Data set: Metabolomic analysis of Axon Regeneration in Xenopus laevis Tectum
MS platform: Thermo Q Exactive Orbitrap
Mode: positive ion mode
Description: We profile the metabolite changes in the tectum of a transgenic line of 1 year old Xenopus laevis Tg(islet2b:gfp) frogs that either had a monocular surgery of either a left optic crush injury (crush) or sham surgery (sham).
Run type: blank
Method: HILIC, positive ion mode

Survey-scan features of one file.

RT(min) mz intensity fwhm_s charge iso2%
2.25 615.3240 1.8e5 4 1 -
2.25 242.2466 1.8e5 4 - -
2.25 268.2104 1.8e5 4 - -
2.25 115.1228 1.8e5 4 - -
2.25 625.3893 1.8e5 4 - -
2.25 296.2417 1.7e5 3 - -
2.25 155.1536 1.7e5 4 - -
2.25 729.4151 1.7e5 4 - -
2.25 786.4726 1.7e5 4 1 -
2.25 155.1172 1.7e5 4 - -
2.25 428.3349 1.7e5 3 - -
2.25 71.0819 1.6e5 4 - -
2.25 108.0807 1.6e5 4 - -
2.25 434.2646 1.6e5 4 - -
2.25 312.3610 1.6e5 4 - -
2.25 389.2489 1.6e5 4 - -
2.25 280.2986 1.6e5 4 - -
2.25 405.0514 1.6e5 4 - -
2.25 506.3219 1.6e5 3 1 -
2.25 146.9797 1.6e5 4 - -
2.25 214.2155 1.6e5 4 - -
2.25 481.2594 1.5e5 4 - -
2.25 400.3037 1.5e5 4 - -
2.25 439.2201 1.5e5 4 - -
2.25 752.5122 1.5e5 4 1 -
2.25 425.2851 1.5e5 4 - -
2.25 120.0805 1.4e5 5 - -
2.25 659.3499 1.4e5 4 - -
2.25 328.3191 1.4e5 4 - -
2.25 516.3869 1.4e5 3 1 -
2.25 116.1431 1.4e5 4 - -
2.25 148.0961 1.3e5 4 - -
2.25 150.1271 1.3e5 4 - -
2.25 316.3195 1.3e5 4 - -
2.25 172.9790 1.3e5 4 - -
2.25 183.1484 1.2e5 4 - -
2.25 280.1895 1.2e5 3 - -
2.25 564.3563 1.2e5 4 - -
2.25 165.1379 1.2e5 4 - -
2.25 188.1637 1.2e5 4 - -
2.25 773.4414 1.2e5 7 - -
2.25 416.2833 1.2e5 5 - -
2.25 173.0777 1.2e5 6 - -
2.25 240.9659 1.2e5 4 - -
2.25 303.1401 1.2e5 5 - -
2.25 169.1691 1.2e5 4 - -
2.25 136.1115 1.1e5 4 - -
2.25 669.4150 1.1e5 4 - -
2.25 336.2727 1.1e5 6 - -
2.25 807.4025 1.1e5 4 - -
2.25 340.3920 1.1e5 4 - -
2.25 250.2001 1.1e5 3 - -
2.25 301.0736 1.1e5 5 - -
2.25 462.2956 1.1e5 3 - -
2.25 334.2854 1.1e5 4 - -
2.25 326.2520 1.1e5 4 - -
2.25 391.1915 1.1e5 4 - -
2.25 85.0763 1.1e5 4 - -
2.25 200.2363 1.1e5 5 - -
2.25 550.3478 1.1e5 5 - -
2.25 174.1481 1.1e5 4 - -
2.25 499.3944 1.1e5 4 - -
2.25 289.1397 1.0e5 4 - -
2.25 162.1270 1.0e5 4 - -
2.25 208.1799 1.0e5 4 - -
2.25 294.2779 9.9e4 5 - -
2.25 202.1792 9.9e4 4 - -
2.25 511.0830 9.8e4 4 - -
2.25 560.4130 9.4e4 3 - -
2.25 181.1328 9.3e4 7 - -
2.25 222.1689 9.3e4 6 - -
2.25 169.1327 9.3e4 5 - -
2.25 140.0676 9.3e4 4 - -
2.25 525.2856 9.2e4 4 - -
2.25 703.3761 9.2e4 4 - -
2.25 230.2468 9.2e4 4 - -
2.25 340.3558 9.2e4 6 - -
2.25 138.0908 9.0e4 5 - -
2.25 117.1020 8.9e4 4 - -
2.25 126.1273 8.6e4 6 - -
2.25 176.1426 8.6e4 5 - -
2.25 186.9945 8.5e4 5 - -
2.25 106.0650 8.4e4 5 - -
2.25 183.1615 8.4e4 6 - -
2.25 91.0534 8.3e4 6 - -
2.25 286.2723 8.3e4 4 - -
2.25 276.2676 8.3e4 4 - -
2.25 209.2003 8.2e4 4 - -
2.25 196.1436 8.1e4 6 - -
2.25 340.2562 8.1e4 4 - -
2.25 240.2675 8.0e4 4 - -
2.25 128.1429 7.9e4 5 - -
2.25 174.1844 7.9e4 3 - -
2.25 270.2418 7.8e4 6 - -
2.25 134.0958 7.6e4 4 - -
2.25 479.0932 7.6e4 3 - -
2.25 347.1656 7.6e4 4 - -
2.25 378.1961 7.6e4 5 - -
2.25 212.1999 7.5e4 3 - -
2.25 130.1222 7.4e4 4 - -
2.25 354.2831 7.4e4 4 - -
2.25 373.2180 7.3e4 6 - -
2.25 144.1013 7.3e4 5 - -
2.25 286.3091 7.3e4 4 - -
2.25 190.1064 7.2e4 4 - -
2.25 129.1018 7.1e4 5 - -
2.25 796.5380 7.1e4 4 - -
2.25 124.0753 6.9e4 4 - -
2.25 342.2104 6.8e4 4 - -
2.25 156.0414 6.8e4 4 - -
2.25 713.4409 6.7e4 9 - -
2.25 482.4027 6.6e4 4 - -
2.25 460.3092 6.6e4 7 - -
2.25 271.1504 6.5e4 9 - -
2.25 226.9504 6.4e4 5 - -
2.25 438.3768 6.3e4 4 - -
2.25 376.3555 6.3e4 7 - -
2.25 172.1324 6.1e4 5 - -
2.25 272.2570 6.1e4 4 - -
2.25 407.0482 6.1e4 8 - -
2.25 830.4991 5.8e4 4 - -
2.25 193.1327 5.8e4 4 - -
2.25 283.1738 5.7e4 5 - -
2.25 159.1121 5.7e4 6 - -
2.25 386.2362 5.5e4 4 - -
2.25 206.1014 5.5e4 6 - -
2.25 512.4131 5.4e4 5 - -
2.25 552.4803 5.3e4 8 - -
2.25 190.1582 5.2e4 4 - -
2.25 550.6257 5.2e4 4 - -
2.25 178.1218 5.2e4 5 - -
2.25 210.1326 5.2e4 7 - -
2.25 546.3970 5.1e4 6 - -
2.25 281.0787 5.1e4 6 - -
2.25 594.3738 5.0e4 7 - -
2.34 328.2314 2.0e5 9 1 -
2.34 69.0452 1.9e5 4 - -
2.34 95.0605 1.8e5 4 - -
2.34 372.2573 1.6e5 5 1 -
2.34 81.0450 1.4e5 4 - -
2.34 123.0788 1.3e5 9 - -
2.34 416.2834 9.0e4 5 - -
2.34 472.3610 7.7e4 8 1 -
2.34 742.4468 7.0e4 10 - -
2.34 106.0456 5.8e4 5 - -
2.34 516.3870 5.5e4 9 - -
2.34 560.4131 5.1e4 5 - -
2.34 102.0550 4.7e4 5 - -
2.36 318.2906 3.9e5 17 1 30
2.36 282.3142 3.8e5 6 1 4
2.36 139.1224 3.4e5 8 1 -
2.36 353.1436 3.1e5 10 1 4
2.36 233.2002 3.1e5 7 1 -
2.36 217.1037 3.0e5 7 1 -
2.36 196.2051 2.2e5 16 1 -
2.36 305.1556 2.2e5 8 1 -
2.36 102.1277 2.1e5 7 1 -
2.36 111.0915 2.1e5 6 1 -
2.36 118.0860 2.0e5 6 - -
2.36 182.1896 2.0e5 17 - -
2.36 130.1586 1.9e5 8 1 -
2.36 273.1659 1.9e5 7 1 -
2.36 261.1296 1.8e5 7 1 -
2.36 118.1224 1.8e5 7 1 -
2.36 90.9768 1.6e5 4 - -
2.36 228.2676 1.6e5 7 1 -
2.36 132.1014 1.4e5 6 - -
2.36 277.1128 1.4e5 9 1 -
2.36 104.9922 1.4e5 4 - -
2.36 393.2075 1.2e5 11 - -
2.36 698.4209 1.2e5 10 1 31
2.36 97.0761 1.1e5 7 - -
2.36 314.3037 1.0e5 7 - -
2.36 326.3765 1.0e5 11 1 -
2.36 103.0947 1.0e5 5 - -
2.36 153.1380 1.0e5 6 - -
2.36 203.1745 1.0e5 7 - -
2.36 116.1068 9.8e4 6 - -
2.36 195.1219 9.2e4 7 - -
2.36 312.2881 8.9e4 6 1 -
2.36 242.2831 8.6e4 6 - -
2.36 270.2778 8.6e4 7 - -
2.36 144.9815 8.6e4 7 - -
2.36 114.1275 8.3e4 9 - -
2.36 365.1555 7.7e4 7 - -
2.36 296.2933 7.5e4 7 1 -
2.36 251.1841 7.2e4 7 - -
2.36 493.3112 7.1e4 9 1 -
2.36 313.1970 6.6e4 9 - -
2.36 101.1074 6.4e4 6 - -
2.36 409.1814 6.3e4 6 - -
2.36 119.1176 6.3e4 6 - -
2.36 553.3111 6.2e4 6 1 -
2.36 321.1294 6.1e4 7 - -
2.36 331.2074 6.1e4 6 - -
2.36 168.1569 6.0e4 7 - -
2.36 597.3371 6.0e4 7 1 -
2.36 277.1036 5.9e4 5 - -
2.36 215.1244 5.8e4 8 - -
2.36 94.0652 5.8e4 5 - -
2.36 641.3631 5.8e4 5 - -
2.36 631.2980 5.5e4 6 1 34
2.36 587.2719 5.4e4 7 - -
2.36 233.0775 5.4e4 7 - -
2.36 158.1533 5.3e4 8 - -
2.36 172.9790 5.0e4 4 - -
2.36 527.2722 4.9e4 5 1 -
2.36 371.0905 4.8e4 8 - -
2.36 453.2074 4.7e4 6 - -
2.38 610.3689 2.2e5 10 1 30
2.38 566.3428 2.1e5 10 1 30
2.38 620.4340 2.0e5 11 1 -
2.38 654.3948 1.5e5 10 1 -
2.38 522.3168 1.4e5 10 1 33
2.38 664.4599 1.3e5 11 1 11
2.38 752.5120 4.6e4 16 - -
2.39 324.1496 3.7e5 9 1 -
2.39 388.2521 3.7e5 11 1 -
2.39 300.2002 3.4e5 11 1 -
2.39 576.4079 2.8e5 11 1 6
2.39 532.3819 2.7e5 11 1 6
2.39 432.2783 2.6e5 11 1 -
2.39 256.1742 2.3e5 16 1 -
2.39 488.3558 1.9e5 11 1 -
2.39 240.1794 1.7e5 7 - -
2.39 476.3043 1.6e5 11 1 -
2.39 444.3298 1.1e5 16 1 -
2.39 285.2887 1.0e5 8 1 -
2.39 308.2416 1.0e5 15 1 -
2.39 708.4860 9.5e4 10 1 -
2.39 313.3197 9.2e4 10 - -
2.39 366.2904 8.3e4 16 1 27
2.39 299.3044 7.8e4 9 - -
2.39 296.2418 7.7e4 7 - -
2.39 368.4233 7.5e4 17 1 -
2.39 478.2908 7.5e4 10 1 34
2.39 271.2731 7.0e4 8 - -
2.39 258.2779 6.6e4 8 1 -
2.39 338.2591 6.3e4 17 1 -
2.39 250.2002 6.0e4 6 - -
2.39 506.3220 4.9e4 6 1 32
2.41 284.3363 5.6e4 7 - -
2.44 79.9900 3.0e5 3 - -
2.44 69.0452 1.4e5 5 - -
2.44 87.0919 9.9e4 9 - -
2.44 656.3910 5.3e4 11 - -
2.46 437.2337 7.8e4 11 1 -
2.46 146.0182 6.4e4 7 - -
2.46 460.3094 5.9e4 3 - -
2.53 87.1000 3.8e5 4 - -
2.53 69.0452 3.8e5 4 - -
2.53 75.1001 3.6e5 4 - -
2.53 95.0605 2.7e5 4 - -
2.53 102.1277 2.5e5 5 1 -
2.53 81.0450 2.2e5 4 - -
2.53 103.0947 2.0e5 4 - -
2.53 346.3086 1.9e5 6 - -
2.53 123.0788 1.8e5 5 - -
2.53 97.0761 1.5e5 4 - -
2.53 203.1745 1.5e5 6 - -
2.53 284.3214 1.5e5 7 - -
2.53 318.2776 1.3e5 6 - -
2.53 94.0652 1.2e5 5 - -
2.53 296.2932 1.1e5 5 - -
2.53 101.1073 1.1e5 4 - -
2.53 597.3369 1.1e5 5 1 -
2.53 365.1553 1.0e5 5 - -
2.53 104.1085 1.0e5 6 - -
2.53 553.3109 8.9e4 5 1 -
2.53 409.1813 8.8e4 5 - -
2.53 321.1293 8.6e4 5 - -
2.53 587.2718 8.5e4 5 1 -
2.53 89.1156 8.3e4 5 - -
2.53 631.2979 8.3e4 5 - -
2.53 509.2850 8.1e4 5 - -
2.53 641.3630 8.0e4 5 - -
2.53 348.3243 7.5e4 5 1 -
2.53 537.3370 7.1e4 4 - -
2.53 675.3239 7.1e4 5 1 -
2.53 685.3890 6.7e4 5 - -
2.53 81.9881 6.3e4 6 - -
2.53 108.0806 6.3e4 6 - -
2.53 74.0958 6.2e4 6 - -
2.53 102.0550 6.0e4 5 - -
2.53 285.3267 6.0e4 16 - -
2.53 453.2073 5.8e4 5 - -
2.53 85.0763 5.7e4 4 - -
2.53 543.2458 5.4e4 5 - -
2.53 497.2333 5.2e4 5 - -
2.53 320.2931 5.1e4 7 - -
2.53 121.9741 5.1e4 6 - -
2.53 82.0528 4.5e4 4 - -
2.53 99.0553 4.4e4 5 - -
2.57 141.1380 3.8e5 6 - -
2.57 118.0860 3.0e5 6 - -
2.57 118.1224 2.8e5 6 - -
2.57 273.1659 2.7e5 6 - -
2.57 337.1446 2.3e5 6 1 -
2.57 132.1014 1.9e5 6 - -
2.57 116.1068 1.7e5 6 - -
2.57 195.1219 1.6e5 5 - -
2.57 251.1841 1.4e5 5 - -
2.57 208.1170 1.3e5 7 - -
2.57 127.1226 1.3e5 6 - -
2.57 215.1244 1.3e5 6 - -
2.57 153.1380 1.3e5 6 - -
2.57 195.1483 1.2e5 7 - -
2.57 212.1483 1.1e5 8 - -
2.57 155.1172 1.1e5 6 - -
2.57 144.9815 1.0e5 6 - -
2.57 119.1176 1.0e5 6 - -
2.57 239.1477 1.0e5 5 - -
2.57 90.9768 9.1e4 6 - -
2.57 158.1533 8.4e4 6 - -
2.57 233.0775 7.2e4 6 - -
2.57 129.1382 7.1e4 6 - -
2.57 277.1036 6.9e4 6 - -
2.57 222.1689 6.6e4 8 - -
2.57 148.0961 6.6e4 6 - -
2.57 173.0777 6.2e4 6 - -
2.57 193.1327 6.2e4 6 - -
2.57 104.9922 6.0e4 6 - -
2.57 172.1688 5.8e4 6 - -
2.57 270.3141 5.8e4 17 1 -
2.57 144.1377 5.8e4 6 - -
2.57 155.1535 5.7e4 6 - -
2.57 321.2196 5.6e4 6 - -
2.57 160.1325 5.4e4 6 - -
2.57 122.0961 5.0e4 6 - -
2.63 196.2050 3.8e5 6 1 -
2.63 116.1067 3.6e5 3 - -
2.63 346.3085 3.6e5 5 1 -
2.63 195.1218 3.1e5 3 - -
2.63 277.1126 3.0e5 4 1 -
2.63 153.1379 2.9e5 3 - -
2.63 203.1744 2.9e5 3 - -
2.63 144.9814 2.9e5 4 - -
2.63 251.1840 2.6e5 3 - -
2.63 90.9768 2.6e5 3 - -
2.63 337.1445 2.6e5 5 1 -
2.63 296.2931 2.6e5 3 1 -
2.63 326.3763 2.5e5 5 1 -
2.63 349.1813 2.5e5 5 1 -
2.63 127.1225 2.5e5 4 - -
2.63 318.2775 2.4e5 5 1 -
2.63 114.1104 2.4e5 3 - -
2.63 239.1476 2.4e5 3 - -
2.63 104.9922 2.3e5 3 - -
2.63 195.1482 2.2e5 4 1 -
2.63 147.1202 2.2e5 3 - -
2.63 270.2777 2.1e5 4 1 10
2.63 242.2829 2.1e5 4 1 -
2.63 119.1176 2.1e5 3 - -
2.63 314.3035 2.1e5 5 1 -
2.63 312.2879 2.0e5 4 1 -
2.63 168.1568 2.0e5 3 - -
2.63 158.1532 2.0e5 3 - -
2.63 285.3290 2.0e5 7 - -
2.63 215.1243 1.9e5 3 - -
2.63 365.1552 1.9e5 4 - -
2.63 313.1967 1.8e5 4 1 -
2.63 566.3425 1.7e5 7 - -
2.63 114.1275 1.7e5 5 - -
2.63 283.1736 1.7e5 3 - -
2.63 321.1291 1.7e5 3 - -
2.63 291.2147 1.7e5 4 - -
2.63 155.1171 1.6e5 4 - -
2.63 277.1035 1.6e5 3 - -
2.63 597.3364 1.6e5 4 1 -
2.63 233.0773 1.6e5 3 - -
2.63 331.2072 1.5e5 4 1 -
2.63 553.3104 1.5e5 4 1 -
2.63 641.3625 1.5e5 3 1 -
2.63 172.1687 1.5e5 3 - -
2.63 631.2975 1.4e5 3 1 29
2.63 409.1810 1.4e5 4 1 -
2.63 160.1324 1.4e5 3 - -
2.63 654.3943 1.4e5 7 - -
2.63 129.1381 1.3e5 3 - -
2.63 348.3241 1.3e5 5 1 -
2.63 121.9740 1.3e5 3 - -
2.63 587.2714 1.3e5 4 1 40
2.63 172.9789 1.2e5 3 - -
2.63 146.9796 1.2e5 4 - -
2.63 366.2902 1.2e5 16 - -
2.63 493.3107 1.2e5 4 1 -
2.63 144.1376 1.2e5 3 - -
2.63 279.0832 1.2e5 4 - -
2.63 186.1843 1.2e5 4 - -
2.63 258.2777 1.2e5 5 - -
2.63 338.2590 1.1e5 5 1 -
2.63 193.1326 1.1e5 5 - -
2.63 270.3140 1.1e5 5 1 -
2.63 132.0027 1.1e5 3 - -
2.63 122.0961 1.1e5 4 - -
2.63 453.2070 1.1e5 4 - -
2.63 254.2828 1.1e5 3 - -
2.63 91.0542 1.1e5 5 - -
2.63 155.1437 1.1e5 3 - -
2.63 321.2194 1.0e5 3 1 -
